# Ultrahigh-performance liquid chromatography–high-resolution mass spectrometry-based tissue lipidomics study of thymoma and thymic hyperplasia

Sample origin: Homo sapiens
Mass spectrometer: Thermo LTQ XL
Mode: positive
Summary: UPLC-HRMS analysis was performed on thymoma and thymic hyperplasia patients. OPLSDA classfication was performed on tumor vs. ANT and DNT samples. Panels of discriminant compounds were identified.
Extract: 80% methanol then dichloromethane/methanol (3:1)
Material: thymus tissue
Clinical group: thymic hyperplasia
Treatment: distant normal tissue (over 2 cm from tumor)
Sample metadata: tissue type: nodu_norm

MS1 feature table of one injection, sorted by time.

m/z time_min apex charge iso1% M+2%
789.545 1.77 3.3e3 - - -
353.352 1.79 5.4e3 - - -
371.315 1.79 4.1e3 - - -
527.402 1.80 6.5e3 2 82 -
200.013 1.80 6.3e3 - - -
490.424 1.80 5.1e3 - - -
429.464 1.80 3.9e3 - - -
137.071 1.80 3.8e3 - - -
267.765 1.80 3.4e3 - - -
326.342 1.82 3.8e4 1 13 -
443.268 1.82 3.4e3 - - -
338.336 1.82 3.3e3 - - -
505.389 1.84 4.0e3 - - -
195.123 1.86 9.8e3 - - -
174.113 1.86 3.3e3 - - -
116.081 1.87 1.3e4 - - -
436.341 1.89 1.4e4 1 25 -
171.992 1.89 1.2e4 - - -
114.091 1.89 9.8e3 - - -
440.408 1.89 3.3e3 - - -
126.055 1.94 1.3e4 - - -
407.385 1.94 1.3e4 - - -
368.425 1.94 1.1e4 - - -
172.133 1.94 1.0e4 - - -
546.520 1.94 5.4e3 - - -
273.765 1.94 3.7e3 - - -
518.172 1.96 8.1e3 - - -
433.296 1.96 4.3e3 - - -
125.107 1.98 3.2e4 - - -
104.107 1.98 2.5e4 - - -
434.305 1.98 2.5e4 1 24 -
130.159 2.00 3.7e4 - - -
109.076 2.00 2.0e4 - - -
396.456 2.00 5.7e3 - - -
384.335 2.00 5.7e3 - - -
213.149 2.00 3.9e3 - - -
518.374 2.03 1.5e4 1 27 -
473.316 2.03 5.2e3 - - -
490.343 2.05 2.8e4 1 19 -
172.097 2.05 4.8e3 - - -
139.123 2.05 4.3e3 - - -
117.102 2.05 3.9e3 - - -
934.639 2.07 1.7e4 1 65 19
180.102 2.07 8.9e3 - - -
463.377 2.07 4.6e3 - - -
431.177 2.07 4.1e3 - - -
273.494 2.07 3.5e3 - - -
192.138 2.07 3.3e3 - - -
123.091 2.08 9.6e3 - - -
188.070 2.08 3.3e3 - - -
422.398 2.10 5.7e3 1 30 -
955.567 2.10 4.8e3 1 82 -
184.073 2.12 2.3e4 - - -
132.065 2.12 3.6e3 - - -
200.008 2.14 5.2e3 - - -
270.206 2.14 3.3e3 - - -
198.140 2.15 8.1e3 - - -
174.055 2.15 6.6e3 - - -
462.430 2.15 3.9e3 - - -
702.212 2.15 3.9e3 - - -
800.036 2.15 3.8e3 - - -
966.240 2.15 3.5e3 - - -
436.414 2.17 2.6e4 1 26 -
194.118 2.17 7.7e3 - - -
324.217 2.17 5.1e3 - - -
111.091 2.19 1.1e4 - - -
429.441 2.21 3.6e3 - - -
147.055 2.21 3.4e3 - - -
102.130 2.21 3.4e3 - - -
495.487 2.22 3.6e4 1 22 -
340.357 2.26 1.9e4 1 19 -
113.107 2.26 1.3e4 - - -
338.335 2.26 4.3e3 - - -
144.102 2.28 2.3e4 - - -
384.323 2.28 3.6e3 - - -
728.586 2.28 3.5e3 - - -
460.268 2.28 3.4e3 - - -
225.149 2.29 1.4e4 - - -
141.113 2.29 5.8e3 - - -
586.466 2.29 3.7e3 - - -
127.086 2.29 3.6e3 - - -
168.123 2.31 7.3e3 - - -
151.035 2.33 2.4e4 - - -
158.081 2.33 3.7e3 - - -
239.147 2.35 7.9e3 - - -
151.096 2.35 5.6e3 - - -
200.007 2.35 5.5e3 - - -
102.125 2.36 8.3e3 - - -
129.102 2.36 3.8e3 - - -
384.356 2.38 8.5e3 - - -
452.383 2.38 7.9e3 - - -
384.335 2.38 7.9e3 - - -
198.146 2.38 7.8e3 - - -
142.026 2.38 6.7e3 - - -
232.050 2.38 4.5e3 - - -
200.007 2.38 4.4e3 - - -
410.317 2.40 1.7e4 1 27 -
457.435 2.40 6.8e3 - - -
160.181 2.42 2.6e4 - - -
265.008 2.43 4.3e3 - - -
516.424 2.45 5.0e3 - - -
231.971 2.45 4.3e3 - - -
384.370 2.45 3.6e3 - - -
250.956 2.47 1.4e4 - - -
443.395 2.47 8.1e3 1 26 24
200.012 2.47 5.5e3 - - -
146.081 2.47 4.3e3 - - -
488.393 2.49 7.7e3 1 28 -
146.165 2.52 4.7e3 - - -
429.420 2.52 4.7e3 - - -
352.357 2.54 1.2e4 1 25 -
410.471 2.56 1.7e4 1 30 -
384.337 2.56 1.0e4 - - -
137.107 2.56 8.0e3 - - -
429.393 2.56 4.1e3 - - -
384.361 2.57 7.5e3 - - -
338.329 2.57 6.5e3 - - -
366.322 2.57 3.5e3 - - -
110.008 2.57 3.5e3 - - -
193.974 2.59 6.7e3 - - -
675.713 2.63 7.7e3 - - -
647.644 2.63 4.3e3 1 52 -
168.123 2.63 3.6e3 - - -
338.320 2.63 3.5e3 - - -
528.418 2.63 3.5e3 - - -
422.294 2.64 2.8e4 1 18 -
312.326 2.64 1.9e4 1 17 -
340.321 2.64 6.1e3 - - -
105.042 2.64 4.7e3 - - -
697.656 2.66 1.9e4 1 61 -
198.141 2.66 1.0e4 - - -
384.337 2.66 8.6e3 1 28 -
200.010 2.66 7.8e3 - - -
759.626 2.66 4.8e3 - - -
168.921 2.66 4.6e3 - - -
376.297 2.66 4.5e3 - - -
500.423 2.66 4.1e3 - - -
800.039 2.66 3.8e3 - - -
198.139 2.68 9.3e3 - - -
676.700 2.68 8.5e3 - - -
966.206 2.68 3.5e3 - - -
484.472 2.69 5.1e4 1 23 -
514.367 2.69 7.5e3 - - -
721.680 2.71 4.6e3 1 57 -
429.426 2.71 4.2e3 - - -
198.143 2.73 8.0e3 - - -
200.012 2.73 6.4e3 - - -
235.181 2.73 3.4e3 - - -
130.122 2.74 4.8e3 - - -
384.401 2.74 3.5e3 - - -
172.064 2.76 4.6e3 - - -
237.112 2.78 6.0e3 - - -
144.065 2.78 3.7e3 - - -
161.071 2.81 6.2e3 - - -
152.947 2.85 4.3e3 - - -
758.220 2.85 3.4e3 - - -
151.097 2.85 3.3e3 - - -
642.435 2.90 1.5e4 1 48 -
100.075 2.90 9.1e3 - - -
200.013 2.94 6.7e3 - - -
424.332 2.94 6.7e3 - - -
338.330 2.94 5.0e3 - - -
180.081 2.95 4.0e3 - - -
384.335 2.97 1.3e4 1 26 -
128.107 2.99 3.5e3 - - -
152.070 3.01 1.6e4 - - -
383.399 3.01 1.1e4 - - -
670.466 3.01 8.4e3 1 45 -
200.016 3.01 5.9e3 - - -
238.050 3.01 4.0e3 - - -
354.373 3.02 2.7e4 1 17 -
772.547 3.02 3.3e3 1 60 -
273.494 3.04 3.6e3 - - -
429.415 3.06 6.6e3 - - -
526.394 3.06 3.4e3 - - -
516.425 3.07 3.9e3 - - -
536.502 3.09 5.5e3 - - -
488.393 3.11 6.9e3 - - -
547.517 3.13 7.6e3 1 46 -
429.424 3.14 3.9e3 - - -
151.097 3.16 3.7e3 - - -
130.086 3.21 1.5e4 - - -
384.335 3.23 1.5e4 - - -
102.126 3.23 9.0e3 - - -
429.391 3.23 4.9e3 - - -
111.091 3.25 1.1e4 - - -
384.367 3.25 4.1e3 - - -
305.303 3.27 6.3e3 - - -
104.070 3.28 2.2e4 - - -
338.333 3.28 5.2e3 - - -
570.441 3.28 4.1e3 1 54 -
151.061 3.30 2.2e4 - - -
128.070 3.32 6.4e3 - - -
384.364 3.34 4.8e3 - - -
384.357 3.35 1.2e4 - - -
429.395 3.35 7.6e3 - - -
384.370 3.35 4.8e3 - - -
152.947 3.35 3.7e3 - - -
612.162 3.37 3.0e4 1 30 21
424.487 3.37 1.0e4 1 30 -
384.324 3.37 6.5e3 - - -
429.431 3.37 4.6e3 - - -
158.081 3.37 3.9e3 - - -
552.196 3.37 3.3e3 - - -
168.016 3.41 5.0e3 - - -
223.149 3.44 6.3e3 - - -
556.528 3.46 1.3e4 1 40 -
158.118 3.48 4.1e3 - - -
676.680 3.48 3.5e3 - - -
368.388 3.49 1.2e4 - - -
146.081 3.53 7.6e3 - - -
153.102 3.53 4.5e3 - - -
630.417 3.53 3.6e3 - - -
105.069 3.55 5.2e3 - - -
146.165 3.55 4.8e3 - - -
296.186 3.55 4.0e3 - - -
103.122 3.56 4.6e4 - - -
144.065 3.56 5.1e3 - - -
831.548 3.58 3.6e3 - - -
384.338 3.60 8.7e3 - - -
110.060 3.62 1.9e4 - - -
429.422 3.62 6.2e3 - - -
386.359 3.62 3.9e3 - - -
198.140 3.63 8.2e3 - - -
200.016 3.63 5.0e3 - - -
139.086 3.65 3.9e3 - - -
200.013 3.67 6.2e3 - - -
800.043 3.67 3.6e3 - - -
158.081 3.69 3.5e3 - - -
698.498 3.70 2.2e4 1 41 9
384.336 3.70 1.3e4 1 30 -
111.055 3.70 5.8e3 - - -
113.071 3.72 5.5e3 - - -
429.429 3.77 4.0e3 - - -
442.353 3.79 5.0e3 - - -
429.432 3.79 4.1e3 - - -
338.335 3.81 5.8e3 - - -
270.207 3.81 3.5e3 - - -
448.390 3.86 3.0e4 1 20 -
429.374 3.88 4.8e4 1 14 -
123.091 3.88 1.1e4 - - -
469.363 3.88 4.9e3 - - -
338.325 3.88 3.9e3 - - -
556.529 3.90 3.9e4 1 22 6
102.126 3.91 8.0e3 - - -
147.055 3.91 3.8e3 - - -
384.364 3.93 7.0e3 - - -
453.386 3.93 5.2e3 - - -
174.113 3.95 3.8e3 - - -
476.409 3.96 3.6e4 1 20 -
453.332 3.96 9.5e3 - - -
124.039 3.96 5.3e3 - - -
429.391 3.96 4.7e3 - - -
385.363 3.96 4.2e3 - - -
385.339 3.98 4.5e3 - - -
146.117 4.02 5.3e3 - - -
200.011 4.03 5.7e3 - - -
428.337 4.03 4.9e3 - - -
429.394 4.07 8.7e3 - - -
384.380 4.07 3.5e3 - - -
198.141 4.10 1.0e4 - - -
821.840 4.10 7.2e3 1 73 -
137.071 4.10 3.6e3 - - -
151.123 4.10 3.4e3 - - -
919.602 4.10 3.4e3 - - -
861.233 4.10 3.4e3 - - -
512.516 4.12 1.4e4 1 30 -
384.325 4.12 6.9e3 - - -
429.439 4.12 4.6e3 - - -
800.579 4.12 4.2e3 - - -
615.742 4.12 4.1e3 - - -
142.026 4.12 3.9e3 - - -
294.982 4.12 3.6e3 - - -
366.373 4.14 8.1e3 - - -
485.466 4.14 7.8e3 - - -
338.330 4.14 7.7e3 - - -
677.690 4.14 3.9e3 1 49 -
703.705 4.14 3.9e3 - - -
368.352 4.15 7.1e3 - - -
200.012 4.15 7.0e3 - - -
340.357 4.15 4.5e3 - - -
414.348 4.15 4.5e3 - - -
384.381 4.17 4.5e3 - - -
512.523 4.19 8.1e3 - - -
115.086 4.19 5.4e3 - - -
127.086 4.19 4.1e3 - - -
453.390 4.19 3.6e3 - - -
512.486 4.20 8.3e3 - - -
848.558 4.20 3.5e3 - - -
238.095 4.22 4.2e3 - - -
339.337 4.24 3.3e3 - - -
117.102 4.27 4.6e3 - - -
178.159 4.29 3.4e3 - - -
384.336 4.31 2.0e4 1 24 -
384.364 4.31 7.9e3 - - -
128.107 4.31 3.6e3 - - -
800.039 4.31 3.6e3 - - -
436.341 4.32 2.1e4 - - -
452.384 4.32 1.6e4 - - -
384.373 4.32 4.8e3 - - -
424.300 4.32 4.3e3 - - -
486.470 4.32 3.5e3 - - -
442.399 4.34 5.0e3 - - -
141.113 4.34 4.5e3 - - -
429.415 4.36 8.9e3 - - -
385.360 4.36 6.1e3 - - -
333.335 4.36 3.3e3 - - -
384.337 4.37 1.9e4 - - -
384.326 4.39 6.0e3 - - -
471.450 4.39 4.2e3 - - -
513.516 4.39 3.3e3 - - -
670.466 4.41 9.4e3 1 60 -
698.498 4.42 5.9e3 1 59 -
384.371 4.44 7.3e3 - - -
139.050 4.44 5.8e3 - - -
279.094 4.44 3.4e3 - - -
125.071 4.46 9.8e3 - - -
198.135 4.46 9.5e3 - - -
722.678 4.46 5.5e3 - - -
455.419 4.46 5.1e3 - - -
723.683 4.46 4.5e3 - - -
800.040 4.46 3.9e3 - - -
118.122 4.46 3.7e3 - - -
256.176 4.46 3.4e3 - - -
200.014 4.48 7.2e3 - - -
339.332 4.48 4.2e3 - - -
386.347 4.48 3.8e3 - - -
966.262 4.48 3.5e3 - - -
158.118 4.49 5.4e3 - - -
516.424 4.53 1.5e4 1 19 -
544.456 4.53 5.4e3 - - -
464.518 4.53 3.9e3 - - -
238.095 4.53 3.8e3 - - -
120.044 4.56 1.8e4 - - -
338.336 4.56 5.3e3 - - -
457.435 4.58 1.8e4 - - -
402.348 4.58 8.1e3 - - -
384.382 4.58 4.0e3 - - -
200.016 4.58 4.0e3 - - -
139.086 4.58 3.5e3 - - -
141.113 4.60 6.0e3 - - -
427.356 4.60 5.0e3 - - -
429.365 4.60 3.9e3 - - -
429.239 4.60 3.7e3 - - -
301.141 4.60 3.5e3 - - -
686.180 4.61 5.4e3 - - -
231.117 4.61 4.1e3 - - -
800.042 4.61 3.3e3 - - -
384.337 4.63 1.3e4 - - -
223.149 4.66 4.9e3 - - -
384.380 4.66 4.5e3 - - -
428.364 4.68 1.3e4 - - -
675.542 4.68 1.1e4 1 43 -
458.438 4.68 5.0e3 - - -
447.382 4.70 7.0e3 - - -
144.066 4.70 5.7e3 - - -
160.097 4.70 3.4e3 - - -
452.518 4.71 4.5e4 1 26 -
200.011 4.75 6.9e3 - - -
437.344 4.75 5.1e3 - - -
385.340 4.75 4.8e3 - - -
361.333 4.75 4.1e3 - - -
209.154 4.75 3.7e3 - - -
921.622 4.75 3.6e3 - - -
172.153 4.77 5.4e3 - - -
429.497 4.77 4.6e3 - - -
368.425 4.80 8.5e3 1 30 -
166.086 4.80 8.2e3 - - -
158.081 4.80 4.3e3 - - -
130.050 4.80 3.3e3 - - -
429.389 4.82 3.5e3 - - -
701.558 4.83 3.5e4 - - -
584.560 4.83 1.7e4 1 32 -
198.138 4.83 8.9e3 - - -
161.071 4.85 5.5e3 - - -
145.017 4.85 3.4e3 - - -
384.337 4.87 1.8e4 - - -
429.392 4.87 6.8e3 - - -
429.419 4.87 6.7e3 - - -
385.359 4.89 4.1e3 - - -
384.383 4.89 4.0e3 - - -
754.538 4.89 3.6e3 - - -
338.325 4.90 3.5e3 - - -
830.567 4.94 8.2e3 1 59 -
800.029 4.94 3.6e3 - - -
200.007 4.95 6.5e3 - - -
444.397 4.95 5.3e3 - - -
504.382 4.97 3.4e3 - - -
385.336 4.97 3.4e3 - - -
151.096 4.99 4.9e3 - - -
526.393 4.99 3.9e3 - - -
726.529 5.01 1.2e4 1 37 -
698.499 5.04 4.3e4 1 32 8
200.009 5.04 6.3e3 - - -
701.558 5.07 2.9e4 1 44 -
429.419 5.07 5.4e3 - - -
384.367 5.09 6.8e3 - - -
384.327 5.09 6.0e3 - - -
160.133 5.09 4.0e3 - - -
406.343 5.09 3.3e3 - - -
